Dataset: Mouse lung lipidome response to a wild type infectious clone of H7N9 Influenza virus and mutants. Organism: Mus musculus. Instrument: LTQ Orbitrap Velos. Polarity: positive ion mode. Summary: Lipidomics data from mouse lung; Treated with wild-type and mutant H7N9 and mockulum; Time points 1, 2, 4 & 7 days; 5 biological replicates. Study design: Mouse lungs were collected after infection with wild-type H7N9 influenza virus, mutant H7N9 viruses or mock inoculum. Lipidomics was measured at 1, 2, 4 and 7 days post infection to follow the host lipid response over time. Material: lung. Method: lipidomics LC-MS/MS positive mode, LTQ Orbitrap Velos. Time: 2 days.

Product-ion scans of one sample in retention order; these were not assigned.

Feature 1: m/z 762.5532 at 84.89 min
183.995:21 577.595:3 607.453:8 663.462:100 664.481:2 743.920:3 744.740:9 745.707:4

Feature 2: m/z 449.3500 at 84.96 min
100.113:52 109.101:73 123.042:51 123.080:56 123.116:52 127.110:33 134.115:39 137.932:31 149.022:100 150.026:61 151.147:46 236.228:32 337.185:40 431.316:69

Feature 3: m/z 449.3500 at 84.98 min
123.057:4 141.071:63 142.071:55 143.129:16 149.054:7 150.047:3 151.036:4 277.127:4 289.179:44 290.170:92 291.130:100 293.200:3 307.185:9 308.154:26 309.170:31 349.297:5 361.300:11 375.288:8 377.199:3 387.348:7 389.234:25 391.397:9 405.456:5 413.340:6 421.443:3 431.342:82 432.282:9 433.116:9

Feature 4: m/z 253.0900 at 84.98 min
100.112:6 108.926:54 109.101:4 116.968:7 123.080:2 123.117:2 126.937:12 132.962:19 149.132:3 150.955:2 150.973:5 168.983:100 179.067:5 195.035:5 195.100:4 211.030:22 211.153:2 217.157:4 235.128:2 235.167:4

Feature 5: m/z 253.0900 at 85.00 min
123.028:4 124.993:2 137.055:2 140.984:2 153.026:2 165.123:4 168.964:5 174.979:3 177.144:2 179.135:4 181.177:3 193.061:17 195.012:18 196.039:2 207.122:6 210.961:100 217.218:10 225.150:2 235.102:50 236.033:3

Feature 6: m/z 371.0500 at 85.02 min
111.122:6 129.007:27 147.046:22 195.032:22 222.946:5 237.124:4 239.194:5 241.007:25 255.148:4 259.171:100 268.262:8 269.104:4 283.099:7 295.026:8 297.201:5 309.307:3 310.331:8 311.189:15 313.192:6 325.277:4 328.185:4 329.036:79 329.777:4 335.320:3 352.301:10 353.240:41 354.203:11 355.088:80

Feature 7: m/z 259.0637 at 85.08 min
109.051:6 117.094:5 131.969:7 146.970:6 148.123:7 148.908:6 151.123:9 156.893:38 159.108:5 162.046:6 163.084:12 171.051:18 173.168:9 175.174:18 177.068:12 189.125:7 198.179:13 199.167:21 201.093:19 203.141:18 213.107:16 216.115:12 216.990:100 217.803:9 230.289:5 231.230:23 241.115:97 242.060:55

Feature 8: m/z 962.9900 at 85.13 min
311.324:11 338.412:11 462.468:10 518.098:13 577.699:14 633.652:16 659.640:10 691.809:11 718.207:23 760.607:13 768.935:13 774.640:12 793.788:12 827.873:12 831.746:10 832.823:11 848.906:14 867.205:13 877.948:16 902.912:20 903.945:28 905.042:52 926.971:19 927.971:27 929.775:11 939.945:13 944.948:100 945.932:53

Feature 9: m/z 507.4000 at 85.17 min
271.184:4 307.174:4 323.315:4 333.267:4 347.234:5 349.284:4 365.267:3 375.193:3 377.334:4 393.255:5 403.315:4 407.301:6 419.220:8 422.104:3 425.133:3 431.352:3 433.292:7 447.295:22 448.407:6 449.693:34 450.496:5 461.385:25 462.398:95 463.212:4 471.476:15 488.511:6 489.477:100 490.435:15

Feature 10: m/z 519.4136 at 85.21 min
195.052:8 237.140:5 253.221:6 255.197:13 267.113:6 311.218:7 313.269:11 327.197:10 331.263:4 357.190:5 371.169:8 387.264:7 389.321:6 420.323:12 431.443:8 445.288:15 459.247:29 460.311:8 461.305:23 462.409:6 473.374:8 475.453:8 477.412:5 483.507:8 484.350:7 501.482:100 502.444:17 503.261:11

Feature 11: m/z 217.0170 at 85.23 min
113.986:3 119.133:6 123.155:2 129.160:9 134.971:9 137.134:3 139.112:2 144.059:4 145.062:4 147.137:5 152.977:2 155.107:68 156.114:3 157.066:100 158.023:38 159.139:16 161.209:10 171.176:7 173.126:74 174.151:5 175.139:22 176.035:65 183.143:4 185.099:35 189.067:5 197.836:2 199.082:86

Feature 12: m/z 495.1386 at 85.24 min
217.017:2 259.064:100 327.077:3 383.139:12 439.202:25

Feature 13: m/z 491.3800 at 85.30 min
209.067:3 269.149:4 297.139:3 333.217:5 369.344:3 375.367:7 377.297:4 379.384:3 392.312:7 399.277:3 403.276:16 415.231:3 417.312:16 429.382:5 431.301:33 432.349:4 433.337:16 434.286:3 435.298:12 443.357:3 445.506:6 446.428:6 449.869:10 455.225:11 456.297:3 473.373:100 474.331:19 482.773:9

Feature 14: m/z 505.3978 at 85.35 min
179.116:4 197.118:3 275.284:5 311.152:5 329.219:5 343.142:6 351.258:4 385.866:11 391.335:7 403.233:4 416.436:4 417.275:10 420.168:5 429.251:12 431.280:12 445.310:32 447.052:14 448.071:4 460.360:7 461.228:8 463.203:5 469.476:7 470.317:7 477.394:6 482.821:3 487.325:100 488.397:16 496.861:17

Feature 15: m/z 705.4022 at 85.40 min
91.911:4 123.041:9 137.057:6 181.082:10 184.072:44 250.796:4 255.120:6 259.064:100 327.076:8 413.353:4 430.415:4 449.282:5 450.537:4 453.216:14 469.328:26 535.148:4 579.358:12 689.543:4

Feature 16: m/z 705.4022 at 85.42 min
183.977:3 259.027:64 449.349:2 469.340:100 470.236:3 501.456:2 557.440:2 575.367:3 579.411:7 617.525:3 629.522:2 631.283:6 645.522:7 647.476:4 687.500:22 688.617:4

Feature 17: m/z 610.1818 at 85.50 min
100.112:3 149.044:16 167.054:4 221.083:27 225.042:2 239.094:14 266.997:4 281.050:15 283.262:12 285.009:31 299.061:20 344.976:5 355.068:100 400.983:11 415.035:9 418.994:7 489.055:2

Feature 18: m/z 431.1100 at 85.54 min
98.984:100 208.952:41 210.949:19 227.041:2 316.924:5 318.921:3 320.918:8 343.013:3 361.025:7

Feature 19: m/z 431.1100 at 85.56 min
99.061:2 100.090:2 125.135:3 208.898:11 210.896:6 237.013:42 259.108:2 311.336:4 318.883:48 319.887:4 320.856:100 321.905:4 341.100:4 343.033:18 346.154:2 357.133:3 371.125:4 373.137:3 389.258:3 395.056:3 412.298:3 413.259:16 414.236:5

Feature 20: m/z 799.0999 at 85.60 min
184.014:14 419.357:8 429.112:8 525.457:10 547.232:8 552.537:9 595.341:7 599.505:10 605.193:11 640.616:10 657.594:12 669.280:8 710.772:12 711.774:19 714.171:7 725.332:19 737.925:8 738.792:11 739.574:100 740.596:31 741.502:16 752.957:8 755.656:26 756.573:15 763.627:12 780.659:78 781.758:81 782.622:9

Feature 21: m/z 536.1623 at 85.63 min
100.112:5 147.065:4 149.044:59 167.055:14 221.083:13 223.063:9 225.042:4 239.094:6 281.050:76 299.061:100 326.965:6 341.016:9 344.975:25 355.068:3 359.027:16 415.035:40 417.857:4 476.870:5

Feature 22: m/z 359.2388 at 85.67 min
123.134:15 137.061:8 149.076:4 165.036:5 180.834:5 191.156:7 197.098:11 211.067:11 217.232:6 229.203:10 237.250:8 245.273:8 247.267:7 255.127:12 256.110:5 261.263:7 269.278:5 271.260:22 282.338:5 285.149:14 287.313:5 299.070:31 301.138:10 314.188:9 315.244:5 317.130:14 341.393:100 342.254:36

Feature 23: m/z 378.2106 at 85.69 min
84.909:7 97.118:20 98.980:20 101.124:9 108.975:7 111.082:7 113.108:13 115.047:14 123.000:17 155.027:9 157.139:11 185.060:9 195.136:8 248.151:11 289.203:13 290.204:10 304.144:7 318.174:22 319.105:23 320.124:20 321.155:9 333.353:10 336.268:14 342.338:11 343.207:16 359.377:24 360.241:100 361.179:65

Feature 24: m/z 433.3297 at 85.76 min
98.984:100 149.023:40 208.952:12 210.949:17 212.946:2 238.999:3

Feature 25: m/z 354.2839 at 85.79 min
103.071:100 175.075:69 337.238:28

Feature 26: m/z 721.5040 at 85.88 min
184.052:22 253.134:10 255.069:10 417.321:10 455.315:10 469.407:10 475.379:15 489.507:12 515.471:11 517.319:12 547.471:13 559.363:10 573.358:10 575.494:10 589.516:13 591.560:14 623.692:21 633.243:18 645.743:11 647.439:21 661.463:88 663.589:24 664.638:12 676.784:10 678.822:12 685.734:26 703.494:100 704.605:28

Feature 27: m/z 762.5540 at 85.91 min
100.112:84 124.999:4 184.072:100 185.076:4 439.201:3 495.263:20 551.326:12 607.391:2

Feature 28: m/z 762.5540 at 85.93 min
184.002:23 577.662:3 607.441:9 663.510:100 664.476:2 702.644:5 704.618:3 717.770:2 744.021:2 744.808:7 745.750:3

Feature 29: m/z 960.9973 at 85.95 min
414.450:4 635.447:6 647.597:9 661.703:10 701.573:4 756.655:23 757.722:13 760.727:6 767.079:15 788.549:8 793.271:6 802.903:4 833.579:6 858.092:6 858.902:7 870.065:4 873.705:5 875.757:5 885.017:8 900.318:12 901.657:10 902.999:26 903.601:6 916.843:5 919.438:5 925.743:43 943.236:44 943.982:100

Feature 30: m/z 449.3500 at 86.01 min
85.107:32 86.090:12 99.123:23 100.110:13 141.037:82 142.082:64 143.116:18 148.914:8 150.068:7 151.086:5 289.117:36 290.141:100 291.145:98 307.355:10 308.288:36 309.166:38 347.315:5 361.387:12 387.287:7 389.298:35 391.459:14 403.383:6 407.397:5 413.384:10 430.341:6 431.381:96 432.305:12 433.214:12

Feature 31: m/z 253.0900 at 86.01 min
95.085:3 100.112:6 108.926:56 109.101:3 116.968:6 123.080:3 126.937:12 132.962:17 149.132:3 150.973:5 168.983:100 177.127:2 179.067:6 193.158:2 195.035:4 195.099:4 211.030:22 211.152:2 217.159:3 235.166:3 235.203:2

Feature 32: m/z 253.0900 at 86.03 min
111.139:3 123.162:3 165.098:2 168.994:11 175.044:2 177.022:4 179.073:7 191.229:2 193.046:16 194.994:16 197.187:2 207.156:6 210.110:3 210.984:100 217.109:9 225.120:4 235.118:57 236.081:4

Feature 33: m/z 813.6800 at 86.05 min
184.017:100 606.706:2 609.253:2 627.614:4 628.615:27 631.086:2 651.320:3 673.600:6 683.787:3 725.791:3 726.631:2 728.650:5 753.126:3 753.761:7 754.583:7 755.684:9 756.660:3 771.554:3 794.860:3 795.760:39 796.605:4

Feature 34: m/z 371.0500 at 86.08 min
111.011:6 128.986:28 146.984:29 181.141:5 194.992:19 197.148:3 223.015:4 238.121:4 239.041:5 241.122:27 255.149:8 259.134:100 268.310:14 283.157:8 295.089:7 297.227:3 309.259:4 310.253:4 311.089:19 313.174:8 325.260:6 328.204:4 329.015:90 335.185:4 352.185:10 353.176:46 354.208:8 355.091:83

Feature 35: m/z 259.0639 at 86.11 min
115.074:4 123.104:4 125.836:7 157.044:45 163.119:11 167.180:4 171.132:12 173.088:8 175.144:13 185.075:7 186.040:7 187.057:4 195.113:7 198.252:5 199.186:23 201.145:5 202.142:4 203.187:6 213.165:13 215.162:8 216.085:7 217.068:68 223.183:13 229.211:4 230.235:6 231.250:6 241.121:100 242.198:32

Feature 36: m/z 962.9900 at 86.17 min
311.374:19 335.109:13 451.442:25 519.367:12 583.730:12 602.339:24 671.591:14 675.617:18 677.609:15 684.345:13 705.455:26 708.570:13 747.982:13 754.562:14 769.202:17 788.798:15 868.942:14 878.432:13 881.860:13 888.945:14 902.781:42 903.704:13 905.186:99 908.738:14 927.882:59 944.983:71 945.843:100 946.887:13

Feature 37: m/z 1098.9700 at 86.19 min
473.297:3 632.447:3 667.294:4 688.544:3 836.997:3 839.181:3 869.989:3 896.677:3 902.959:4 905.048:96 910.891:3 953.313:4 966.962:6 968.532:4 992.865:5 1013.490:5 1014.564:3 1038.846:12 1040.190:5 1041.032:8 1053.115:5 1062.996:5 1064.224:3 1067.119:3 1080.364:21 1081.049:100 1082.099:18 1083.831:3

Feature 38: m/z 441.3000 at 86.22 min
123.125:8 129.048:9 211.126:7 237.176:8 251.179:10 253.139:14 255.231:9 259.073:10 267.111:10 269.182:20 283.228:21 293.233:11 295.256:7 301.270:9 309.144:22 311.149:22 315.187:25 323.265:9 325.223:7 353.265:13 367.211:22 381.298:48 382.405:11 383.341:15 395.303:8 405.238:7 423.268:100 424.393:18

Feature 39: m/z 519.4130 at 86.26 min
195.070:5 239.086:6 253.162:5 255.046:10 281.065:6 313.186:15 325.144:8 327.077:12 371.172:7 387.256:11 419.303:10 420.292:5 431.433:12 443.361:5 445.252:21 457.440:10 459.266:29 460.712:9 461.358:16 474.415:5 475.248:5 483.394:10 484.375:5 487.372:5 500.825:21 501.538:100 502.318:14 503.190:10

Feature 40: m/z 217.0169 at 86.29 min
107.020:2 115.029:3 125.067:2 129.032:5 133.106:8 135.167:5 137.104:4 147.123:8 151.070:3 155.038:33 156.118:6 157.018:67 157.948:23 159.111:6 161.148:5 171.114:4 173.080:57 174.111:4 175.042:14 175.988:33 181.042:4 182.191:2 189.204:4 199.055:100 200.047:15

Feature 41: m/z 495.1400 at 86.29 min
259.064:100 383.139:5 439.202:16

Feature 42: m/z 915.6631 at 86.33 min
469.372:100 470.280:4 855.716:9 856.562:4 857.605:4 897.213:8 898.025:9 898.854:3

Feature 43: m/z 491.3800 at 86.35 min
123.078:6 255.193:7 321.242:4 329.131:5 333.212:8 345.301:5 361.258:6 377.282:5 379.224:6 389.291:6 391.147:8 403.295:20 417.191:11 429.399:8 430.378:4 431.316:32 432.246:5 433.283:16 434.305:4 435.323:7 445.276:10 446.274:6 447.383:5 450.053:9 455.288:11 473.347:100 474.420:17 482.970:17

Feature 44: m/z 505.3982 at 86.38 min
122.983:5 253.207:5 259.060:7 269.123:8 283.064:6 293.267:6 311.047:7 351.342:7 389.178:14 391.393:8 405.189:6 406.277:8 411.329:5 417.283:24 431.316:11 444.065:8 445.314:34 447.038:25 448.120:8 449.263:9 459.489:7 460.438:17 461.429:8 469.472:6 486.795:12 487.402:100 488.230:25 496.879:13

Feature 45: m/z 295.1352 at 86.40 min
109.066:3 123.014:5 135.072:2 137.015:5 139.030:5 149.090:6 151.055:4 157.183:4 159.074:3 165.105:3 177.025:6 179.085:5 181.124:4 193.088:2 207.077:6 209.232:3 219.177:3 221.130:6 235.108:16 237.072:100 239.250:3 249.205:5 250.067:2 253.104:4 259.236:13 267.240:5 277.126:85 278.132:5

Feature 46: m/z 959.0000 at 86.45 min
444.222:13 478.550:9 590.593:13 686.803:11 694.224:11 728.670:8 743.482:11 754.662:20 765.393:13 796.671:8 814.616:10 829.188:11 846.627:9 869.081:12 871.810:8 873.672:9 896.936:14 897.926:14 898.569:13 899.888:9 900.935:50 907.631:11 914.730:13 922.979:8 923.765:20 940.953:100 941.896:67 950.391:13

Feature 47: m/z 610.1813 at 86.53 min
100.112:3 149.044:17 167.055:4 221.083:26 225.042:2 239.094:13 255.230:2 266.998:3 281.050:15 283.262:11 285.008:31 299.060:20 344.976:5 355.068:100 400.983:12 415.035:8 418.993:8

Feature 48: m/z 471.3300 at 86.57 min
195.133:17 209.144:21 235.217:12 237.077:19 253.139:16 267.162:16 270.237:27 271.204:23 281.138:23 283.119:27 297.256:14 311.132:20 323.224:16 329.311:11 330.299:23 331.218:15 339.246:20 341.095:16 371.326:12 379.369:11 383.168:30 386.269:13 397.234:25 411.259:36 413.280:31 435.395:12 453.284:100 454.288:29

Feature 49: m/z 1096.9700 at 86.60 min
533.322:3 652.357:2 737.238:3 828.861:2 852.736:3 894.800:4 902.932:100 903.591:3 922.973:2 935.192:4 935.943:4 948.638:3 952.010:2 994.763:4 1008.853:5 1011.811:6 1022.709:4 1034.960:3 1036.750:13 1037.680:6 1038.947:3 1053.336:4 1057.642:4 1062.125:4 1078.248:15 1078.992:89 1080.053:8 1080.899:4

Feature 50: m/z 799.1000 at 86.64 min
184.008:23 429.185:11 493.414:12 497.252:11 525.549:18 552.499:12 553.478:11 557.464:14 595.328:17 641.564:12 657.524:11 667.448:13 669.458:17 697.527:14 699.717:14 701.558:15 710.731:13 737.901:16 738.696:16 739.619:100 740.764:39 741.731:16 753.710:15 755.542:37 756.671:13 780.892:93 781.719:66 782.786:14

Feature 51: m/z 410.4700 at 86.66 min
216.952:94 223.063:5 250.979:7 264.188:5 267.265:8 278.192:5 294.079:5 305.217:5 322.310:6 323.214:9 325.233:5 336.294:6 337.207:5 347.257:8 349.254:6 350.229:33 351.243:13 352.213:15 353.236:9 364.290:5 368.276:10 369.185:10 374.396:12 375.334:7 392.327:100 393.308:62
